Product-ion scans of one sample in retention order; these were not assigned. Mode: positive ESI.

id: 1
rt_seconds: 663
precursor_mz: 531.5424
mz_values: [128.109,133.066,158.965,169.188,181.144,185.945,210.115,217.854,226.951,228.952,279.191,283.814,294.946,305.196,341.365,361.139,420.794,430.915,432.850,453.794,475.206,514.385,528.351,528.547,529.316,529.370,529.457,529.820]
intensity_values: [27,24,66,22,27,23,32,18,100,49,41,18,21,21,19,19,22,23,25,22,19,22,20,21,21,36,32,21]

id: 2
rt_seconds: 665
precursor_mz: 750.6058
mz_values: [181.091,200.954,226.952,227.956,271.984,298.975,362.925,379.912,388.841,401.311,481.542,488.436,494.567,524.815,583.813,592.801,614.365,656.776,673.594,685.434,709.379,710.380,711.375,712.386,731.934,746.841,747.849,748.851]
intensity_values: [9,7,22,7,7,7,10,7,6,7,6,6,13,6,7,6,7,7,6,9,100,53,59,22,7,9,13,12]

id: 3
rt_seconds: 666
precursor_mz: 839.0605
mz_values: [133.089,158.963,184.889,191.189,210.996,226.952,263.135,294.941,301.168,362.926,363.218,402.189,430.909,431.925,469.935,495.253,498.904,566.889,567.889,634.886,702.860,767.503,770.841,772.638,772.860,781.513,837.493,837.542]
intensity_values: [8,44,8,9,9,100,9,19,11,16,8,9,32,8,8,8,19,42,9,13,40,8,12,8,9,10,10,11]

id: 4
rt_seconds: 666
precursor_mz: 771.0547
mz_values: [90.980,158.964,175.075,224.977,226.950,237.150,244.966,265.962,270.978,294.940,320.868,362.924,388.889,417.013,430.909,431.846,494.569,498.898,501.392,566.891,567.904,634.877,646.355,702.852,767.507,767.563,768.703,768.766]
intensity_values: [9,25,12,9,100,13,9,10,9,16,10,32,11,9,62,9,9,24,10,27,9,11,12,9,13,11,9,9]

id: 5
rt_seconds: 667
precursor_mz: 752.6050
mz_values: [120.985,122.092,144.103,226.950,280.889,352.801,388.845,406.008,408.273,412.853,488.427,494.565,515.465,522.587,553.357,590.951,617.166,694.353,702.865,709.380,710.384,710.885,711.381,712.386,717.436,748.847,750.503,750.665]
intensity_values: [6,6,5,26,5,6,6,6,5,5,8,6,9,8,5,7,6,6,9,66,54,6,100,18,6,8,10,7]

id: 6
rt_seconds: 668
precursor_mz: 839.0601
mz_values: [158.966,226.950,227.020,228.954,244.931,268.964,280.899,294.939,305.166,310.276,362.926,430.913,431.913,494.565,498.901,500.390,500.919,547.517,566.885,598.832,634.881,702.862,705.753,770.844,794.880,798.778,819.527,837.502]
intensity_values: [11,100,8,10,6,6,7,8,6,6,15,43,8,9,25,8,7,6,56,6,23,46,6,7,6,6,6,7]

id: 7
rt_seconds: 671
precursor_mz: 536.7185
mz_values: [161.093,214.126,226.948,228.958,242.846,244.928,253.902,269.316,270.313,284.297,299.323,301.810,329.248,330.835,368.967,388.853,441.304,453.786,455.315,465.231,471.803,495.559,499.273,505.342,519.575,533.335,534.561,534.601]
intensity_values: [58,62,97,58,55,65,66,47,51,100,52,49,78,48,52,58,49,90,53,53,49,48,51,52,61,51,69,86]

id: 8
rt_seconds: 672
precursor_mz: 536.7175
mz_values: [184.887,226.954,227.957,265.964,268.300,282.315,284.292,284.328,318.790,336.920,367.379,402.795,408.782,437.187,438.495,453.778,456.309,466.107,471.795,482.097,489.807,492.542,495.543,504.309,533.832,534.334,534.564,534.852]
intensity_values: [53,51,44,44,65,60,100,48,57,62,44,48,43,43,45,77,56,48,57,49,64,62,62,46,72,73,56,44]

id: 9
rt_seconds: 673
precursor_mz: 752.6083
mz_values: [90.976,129.992,158.963,226.952,265.954,361.241,430.921,439.299,487.424,488.426,494.575,495.563,499.291,521.350,556.854,620.398,630.824,653.323,661.804,685.433,694.342,709.381,710.383,711.385,712.379,712.562,748.810,750.668]
intensity_values: [10,10,21,45,12,9,9,10,9,13,16,11,10,14,9,11,9,11,9,12,12,100,48,75,42,9,13,30]

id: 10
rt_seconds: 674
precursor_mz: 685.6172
mz_values: [133.077,158.963,191.026,194.024,226.951,235.127,250.172,265.957,273.186,281.934,328.094,378.920,392.286,414.759,430.914,433.302,447.909,479.148,494.568,498.896,532.379,548.452,598.403,650.926,654.423,682.629,683.430,683.550]
intensity_values: [39,25,28,26,100,39,24,24,30,28,26,28,24,26,54,23,28,25,48,54,23,24,34,23,24,60,83,32]

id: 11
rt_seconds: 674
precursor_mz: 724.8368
mz_values: [158.963,226.949,388.851,419.905,420.881,439.503,456.836,460.396,470.286,471.283,474.410,474.448,488.430,489.431,491.430,507.151,522.841,550.752,592.820,657.366,660.804,685.436,686.439,687.435,703.113,703.461,721.834,722.541]
intensity_values: [9,28,10,7,9,8,9,10,16,11,15,11,12,10,7,8,9,7,10,16,8,100,58,9,11,9,9,9]

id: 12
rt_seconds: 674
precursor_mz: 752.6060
mz_values: [107.971,132.995,155.963,158.958,173.129,196.103,210.115,226.958,290.942,320.861,327.024,340.954,488.428,510.782,550.351,669.947,693.348,694.354,695.351,708.801,709.381,710.385,710.455,711.381,712.384,713.382,720.038,750.662]
intensity_values: [11,9,10,10,8,9,8,14,8,13,8,8,15,8,9,10,10,14,11,9,100,46,10,76,17,11,8,17]

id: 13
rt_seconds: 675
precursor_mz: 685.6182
mz_values: [130.085,158.966,193.086,214.155,216.927,226.948,227.955,235.130,259.125,301.285,330.857,367.352,430.370,430.916,430.965,481.971,490.914,494.566,515.447,533.068,566.047,612.572,639.111,669.571,682.640,682.711,683.434,683.634]
intensity_values: [22,22,19,17,17,100,18,28,19,26,20,18,18,18,18,21,18,26,18,19,22,19,22,17,34,18,48,22]

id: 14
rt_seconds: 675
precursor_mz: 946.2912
mz_values: [158.962,186.122,222.151,226.952,295.829,298.948,336.925,338.292,352.902,362.926,381.986,393.201,430.915,438.502,439.228,476.296,494.565,495.569,496.571,505.127,586.388,593.822,619.516,645.182,789.107,789.666,826.399,847.779]
intensity_values: [10,8,8,11,7,6,7,6,6,7,6,6,9,8,7,6,100,36,13,6,6,6,6,7,6,6,6,7]

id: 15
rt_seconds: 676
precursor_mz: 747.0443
mz_values: [203.105,222.148,226.953,270.323,279.194,301.223,344.225,443.869,447.907,469.274,488.447,488.501,494.566,543.399,615.708,635.881,641.489,653.334,660.558,669.427,684.362,695.527,709.382,710.389,711.382,744.835,745.420,745.524]
intensity_values: [10,9,17,10,9,12,9,9,9,10,9,9,33,9,10,10,13,9,10,10,10,12,100,59,27,9,10,19]

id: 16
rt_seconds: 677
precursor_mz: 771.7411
mz_values: [158.963,219.101,226.951,237.157,269.957,306.907,342.106,362.924,430.913,431.918,468.930,485.986,495.568,498.903,566.885,591.788,596.785,629.511,634.883,677.473,702.868,728.463,741.907,743.746,767.670,768.536,768.688,769.521]
intensity_values: [36,7,100,8,8,8,7,12,37,12,8,9,9,17,25,8,7,7,24,9,8,7,8,8,12,8,9,8]

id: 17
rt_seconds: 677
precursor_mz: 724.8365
mz_values: [159.967,184.889,200.949,226.951,252.876,294.937,325.210,352.896,388.850,418.916,423.231,432.909,444.730,455.316,460.406,488.429,489.316,489.438,506.431,592.820,656.421,685.435,686.436,687.442,688.448,721.465,721.643,722.465]
intensity_values: [5,5,5,13,9,6,5,6,5,5,5,5,5,6,7,15,5,6,5,10,5,100,21,8,6,5,5,7]

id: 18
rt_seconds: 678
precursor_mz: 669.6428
mz_values: [90.976,146.124,158.961,226.949,243.958,265.960,283.282,301.178,311.300,327.222,362.925,364.938,415.266,430.916,431.914,432.913,462.874,532.366,603.412,605.487,636.408,640.445,640.944,659.687,666.455,667.414,667.501,667.743]
intensity_values: [26,27,25,100,24,27,22,25,20,21,51,25,23,44,25,23,26,22,22,23,23,28,35,24,26,46,45,22]

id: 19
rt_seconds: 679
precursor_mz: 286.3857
mz_values: [139.117,187.084,216.924,284.292,284.328]
intensity_values: [100,98,90,93,98]

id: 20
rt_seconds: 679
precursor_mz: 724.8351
mz_values: [158.969,160.087,170.064,200.860,226.949,252.876,266.840,284.821,320.231,320.862,355.107,426.306,437.883,460.402,475.432,488.430,489.430,578.791,584.881,659.963,685.434,686.435,686.550,687.441,708.420,715.641,720.541,722.474]
intensity_values: [6,5,6,7,10,5,9,5,6,8,7,5,5,9,6,16,12,6,7,6,100,31,7,19,6,5,10,8]

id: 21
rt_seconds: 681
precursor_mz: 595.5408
mz_values: [132.060,147.006,151.038,184.889,192.031,216.918,226.951,252.877,298.267,315.128,325.953,340.347,389.745,421.881,441.120,441.217,441.968,461.950,497.278,498.280,525.297,547.279,553.352,554.346,592.365,592.639,593.435,593.484]
intensity_values: [9,10,8,8,8,9,10,10,8,9,9,13,8,8,8,29,8,11,100,12,14,8,22,13,19,8,13,12]

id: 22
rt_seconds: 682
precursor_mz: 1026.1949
mz_values: [178.094,200.950,226.951,227.967,228.955,264.988,265.970,283.316,325.178,352.798,362.926,379.242,382.068,430.920,432.925,494.565,495.571,496.571,498.894,522.587,523.606,566.869,639.323,924.991,926.777,955.920,964.664,968.864]
intensity_values: [7,6,18,7,7,9,7,7,7,7,11,7,6,9,6,100,36,8,10,11,7,7,7,7,6,8,6,6]

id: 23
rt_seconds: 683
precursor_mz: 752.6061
mz_values: [158.824,158.967,160.967,226.953,243.936,264.975,294.936,303.230,311.125,362.930,420.894,430.910,488.419,494.560,495.570,646.028,661.575,669.460,686.476,709.384,710.384,711.383,712.382,714.376,749.528,750.403,750.593,750.659]
intensity_values: [9,8,8,12,8,9,10,9,9,12,8,14,11,13,9,10,8,9,9,100,42,65,38,9,10,15,9,28]

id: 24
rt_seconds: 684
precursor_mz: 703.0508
mz_values: [158.964,225.231,226.798,226.952,294.937,295.950,362.925,430.914,431.922,432.918,494.564,498.899,499.903,521.391,566.888,634.081,634.871,663.455,669.463,669.971,670.456,699.490,699.640,699.965,700.593,701.309,701.397,701.498]
intensity_values: [23,5,5,63,15,5,58,100,5,7,8,28,8,5,22,5,8,7,24,13,5,9,7,6,7,5,6,9]

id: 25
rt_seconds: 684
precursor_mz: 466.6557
mz_values: [128.951,226.946,242.285,265.964,269.718,320.334,329.118,364.246,389.226,427.284,451.510,463.759,463.787,464.300,464.514,464.742]
intensity_values: [56,40,67,67,71,40,49,52,59,47,49,52,55,39,100,59]

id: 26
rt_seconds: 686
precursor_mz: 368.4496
mz_values: [184.887,268.296,282.315,283.320,301.176,308.333,309.330,312.330,324.321,326.342,327.342]
intensity_values: [5,4,100,18,8,12,7,4,10,58,13]

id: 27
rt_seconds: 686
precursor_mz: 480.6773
mz_values: [178.004,193.144,203.046,216.921,226.948,228.236,228.267,242.273,253.272,256.300,257.258,268.295,277.064,343.132,378.881,406.253,411.120,411.241,412.145,415.099,441.299,477.488,478.376,478.520]
intensity_values: [56,60,62,56,76,73,67,68,59,89,70,59,73,51,83,87,84,57,100,70,52,67,76,59]

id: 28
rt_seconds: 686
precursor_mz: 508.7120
mz_values: [93.072,135.119,226.253,254.276,255.283,256.263,257.047,257.267,270.312,271.311,282.314,284.295,284.328,312.332,321.192,342.326,373.221,382.916,395.220,439.155,440.142,454.067,459.412,469.118,489.517,506.527,506.566,506.601]
intensity_values: [37,22,21,41,27,100,25,22,26,21,50,97,25,27,22,30,27,21,22,43,21,23,22,24,21,24,93,36]

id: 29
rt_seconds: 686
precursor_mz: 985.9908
mz_values: [158.961,215.248,217.992,226.951,242.925,294.940,325.328,339.259,362.921,375.940,402.831,430.909,471.335,495.594,508.603,524.826,532.301,533.454,537.257,549.814,644.929,702.884,727.758,731.501,787.827,817.818,852.774,923.907]
intensity_values: [36,33,32,100,40,37,38,32,37,32,34,60,34,35,32,37,34,36,33,37,33,37,38,60,35,36,39,41]

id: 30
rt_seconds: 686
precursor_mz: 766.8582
mz_values: [158.965,175.132,226.951,227.957,236.146,263.118,362.922,364.235,379.924,423.975,430.912,453.482,460.381,478.260,498.899,500.393,501.397,503.413,508.547,509.564,528.429,566.882,634.871,700.624,701.392,762.500,763.510,764.500]
intensity_values: [35,10,100,10,16,9,39,11,11,13,23,9,9,9,37,18,10,13,10,10,10,29,10,9,11,12,34,33]

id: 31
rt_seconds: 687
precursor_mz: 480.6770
mz_values: [199.124,209.945,228.236,242.293,243.138,243.945,256.260,268.299,284.301,291.227,294.284,336.319,343.127,350.998,381.784,411.136,413.251,435.305,441.295,450.821,464.521,478.233,478.413,478.504,479.096]
intensity_values: [38,38,42,69,35,50,100,35,35,38,43,34,25,34,38,55,43,36,65,50,39,30,38,37,45]

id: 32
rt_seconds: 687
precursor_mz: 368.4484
mz_values: [130.024,232.889,252.882,260.023,282.315,283.316,298.316,299.313,301.176,302.173,308.329,309.332,312.329,324.317,326.341,327.351,329.255,366.151,366.239,366.334]
intensity_values: [13,18,13,16,98,22,14,14,17,15,28,12,17,13,100,37,12,11,13,15]

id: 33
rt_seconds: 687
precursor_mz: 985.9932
mz_values: [158.969,226.952,260.138,327.171,362.924,388.846,437.175,442.876,480.561,481.559,494.557,556.764,566.888,592.809,608.874,675.485,697.831,731.507,732.497,745.894,747.792,820.125,838.869,849.495,867.820,906.823,920.198,983.566]
intensity_values: [30,100,27,27,33,33,35,27,51,30,44,34,26,28,29,27,27,76,31,28,31,28,29,26,33,29,27,48]

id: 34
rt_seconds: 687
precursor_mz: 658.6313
mz_values: [129.983,180.118,184.894,199.000,203.911,216.922,226.949,233.895,252.876,279.201,320.865,335.181,340.102,356.924,439.199,445.329,456.842,482.770,486.744,494.564,521.863,523.993,524.818,559.594,591.376,622.479,623.479,656.498]
intensity_values: [54,57,54,69,72,55,81,58,74,66,61,65,61,100,55,57,78,59,55,96,55,69,62,63,58,63,58,57]

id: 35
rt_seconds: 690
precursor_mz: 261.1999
mz_values: [65.980,128.953,161.119,167.011,178.984,180.994,188.986,258.713,259.115,259.190]
intensity_values: [55,51,44,49,45,72,100,46,40,48]

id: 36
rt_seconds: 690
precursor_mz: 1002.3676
mz_values: [90.980,144.931,158.960,188.027,226.953,229.959,265.960,294.940,320.858,329.238,352.903,362.923,392.882,456.835,474.895,494.565,495.570,497.519,498.936,559.534,566.889,626.838,634.873,661.800,678.887,686.608,734.633,916.744]
intensity_values: [6,8,7,6,33,6,6,11,6,6,6,9,6,9,7,100,40,8,10,6,24,6,9,6,7,8,6,6]

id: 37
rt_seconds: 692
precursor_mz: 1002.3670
mz_values: [158.961,175.947,226.953,298.910,307.303,321.863,323.132,383.949,388.904,389.262,394.125,417.194,430.918,446.909,462.865,487.156,494.567,495.567,496.574,497.594,498.914,566.888,567.894,619.307,702.862,818.820,838.854,999.682]
intensity_values: [8,4,30,6,5,5,5,5,5,4,5,5,5,5,6,5,100,48,25,5,8,5,6,5,13,5,7,6]

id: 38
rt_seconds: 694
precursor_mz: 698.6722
mz_values: [90.974,100.912,158.960,221.120,226.951,268.960,294.939,303.187,309.015,311.296,312.301,362.923,425.259,430.917,431.914,446.329,488.272,498.903,564.906,566.795,566.890,619.614,634.933,641.447,657.394,693.841,696.626,696.727]
intensity_values: [8,8,15,7,100,8,9,7,7,6,8,14,6,56,7,6,8,11,7,7,24,6,7,7,6,9,7,8]

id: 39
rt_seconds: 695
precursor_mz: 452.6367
mz_values: [184.891,227.272,228.267,261.018,317.898,352.823,385.178,386.146,450.356]
intensity_values: [61,69,72,100,64,56,59,59,56]

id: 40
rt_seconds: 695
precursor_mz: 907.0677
mz_values: [164.926,226.828,226.950,227.953,283.263,294.943,357.145,362.929,367.065,397.199,402.372,403.374,404.368,430.916,495.568,504.675,582.553,634.786,634.878,635.864,662.786,692.766,701.092,702.862,703.860,770.849,903.602,904.572]
intensity_values: [8,8,100,8,8,12,7,18,9,7,29,13,7,14,9,7,7,7,15,7,7,8,7,15,8,17,8,11]

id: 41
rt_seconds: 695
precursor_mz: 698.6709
mz_values: [158.963,226.950,279.274,284.297,294.936,336.920,362.930,394.883,420.879,422.882,425.197,430.910,431.917,498.898,513.397,531.447,563.820,566.268,566.891,628.910,634.873,657.403,664.950,669.452,669.959,696.007,696.456,696.649]
intensity_values: [14,100,10,7,12,7,10,7,13,10,11,41,8,11,8,8,7,9,44,8,11,11,9,12,10,11,8,11]

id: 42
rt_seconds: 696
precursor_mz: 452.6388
mz_values: [188.988,226.951,228.266,242.283,243.289,247.935,259.022,261.025,283.319,317.905,318.899,320.867,362.933,367.980,370.814,385.173,386.236,422.652,449.352,450.372,450.744]
intensity_values: [54,60,50,37,45,45,49,48,57,46,50,55,43,56,44,35,49,54,45,56,100]

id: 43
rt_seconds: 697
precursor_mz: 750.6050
mz_values: [90.978,226.952,240.260,335.191,348.293,362.919,406.942,430.907,447.905,472.342,494.567,522.626,566.891,569.402,618.157,641.123,709.377,710.384,710.469,710.517,711.375,712.383,713.393,746.627,746.844,747.625,747.850,748.849]
intensity_values: [6,18,6,6,8,16,6,9,6,8,18,7,7,6,6,6,100,33,6,6,43,27,7,10,30,9,24,21]

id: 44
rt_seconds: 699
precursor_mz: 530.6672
mz_values: [123.937,146.979,158.964,226.952,227.956,249.069,259.911,276.158,327.115,341.362,349.904,362.927,385.256,430.923,455.310,465.073,476.504,488.027,497.270,520.615,526.752,527.417,527.564,528.551,530.660]
intensity_values: [9,9,9,100,19,9,8,10,10,14,9,16,9,11,10,8,10,11,9,10,8,9,26,34,8]

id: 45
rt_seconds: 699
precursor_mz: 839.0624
mz_values: [114.921,158.965,175.148,207.958,226.951,228.956,242.918,268.934,285.305,294.939,362.927,430.914,435.147,498.898,502.876,522.596,566.889,567.916,568.984,585.457,587.468,634.874,635.866,698.452,701.389,702.861,703.871,775.135]
intensity_values: [10,22,9,7,100,8,8,7,7,17,23,13,8,10,9,8,49,7,9,11,7,9,7,7,12,29,8,8]

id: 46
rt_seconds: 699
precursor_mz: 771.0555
mz_values: [158.963,217.082,226.951,227.959,263.121,291.152,292.966,333.290,362.925,362.979,428.260,430.914,431.917,436.946,442.295,494.350,494.564,498.775,498.901,499.922,533.445,566.890,634.885,685.577,702.867,767.521,767.669,768.663]
intensity_values: [28,11,100,9,8,10,9,9,26,9,9,43,11,8,9,8,12,9,63,16,10,35,16,17,23,10,12,12]

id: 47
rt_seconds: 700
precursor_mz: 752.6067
mz_values: [158.962,226.951,227.993,244.166,247.094,284.912,301.176,362.927,371.151,430.913,494.569,519.367,523.247,530.542,531.701,670.473,709.379,710.384,710.467,711.382,712.378,713.375,748.723,749.510,749.662,750.418,750.509,750.660]
intensity_values: [21,23,10,10,11,10,12,18,11,14,13,12,11,15,11,12,100,60,11,70,40,12,10,18,12,17,13,26]

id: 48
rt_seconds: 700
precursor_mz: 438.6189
mz_values: [106.111,158.961,195.099,215.266,221.159,226.960,232.886,233.041,243.287,270.971,284.294,291.095,298.161,300.126,301.099,301.176,322.310,357.342,366.742,371.160,384.218,391.164,401.219,406.229,406.722,421.182,428.099,436.268]
intensity_values: [21,26,30,25,26,24,20,21,22,23,71,26,27,23,23,100,24,21,24,82,21,21,24,33,25,22,29,22]

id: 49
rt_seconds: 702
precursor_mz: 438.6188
mz_values: [135.002,158.963,173.022,213.131,226.954,238.251,244.014,269.081,270.284,271.053,281.173,284.295,285.299,301.174,304.888,321.862,369.211,371.126,371.162,372.157,372.253,373.183,380.367,389.179,390.169,436.223,436.385,436.452]
intensity_values: [18,24,16,13,23,17,15,13,12,17,12,14,13,24,14,15,19,13,100,22,13,12,14,13,16,16,25,16]

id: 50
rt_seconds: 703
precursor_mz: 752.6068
mz_values: [127.038,226.952,240.977,309.999,360.981,409.279,411.104,430.917,447.906,461.933,476.435,492.264,495.572,498.904,524.057,566.888,583.872,693.348,709.379,710.386,711.377,712.386,713.395,748.861,749.496,749.839,750.411,750.661]
intensity_values: [8,52,8,8,8,11,8,9,15,9,8,8,12,11,8,14,12,12,100,52,69,20,14,8,9,10,24,39]

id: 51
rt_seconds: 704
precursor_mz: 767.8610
mz_values: [111.045,112.045,158.964,159.969,203.057,226.823,226.951,236.156,236.192,242.927,294.961,362.927,363.935,430.916,434.392,469.930,494.594,495.574,498.897,500.389,503.006,503.404,566.888,634.872,695.416,702.857,763.522,765.510]
intensity_values: [12,9,33,8,8,8,100,10,12,8,8,56,9,30,11,8,10,9,38,17,9,13,19,24,9,12,9,17]

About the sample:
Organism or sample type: Cyanobacteria
Acquired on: maXis
Preparation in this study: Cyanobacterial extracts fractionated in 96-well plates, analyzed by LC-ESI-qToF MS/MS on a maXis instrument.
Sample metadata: method: LC-ESI-qToF MS/MS, maXis
Title: Cyanobacteria
Repository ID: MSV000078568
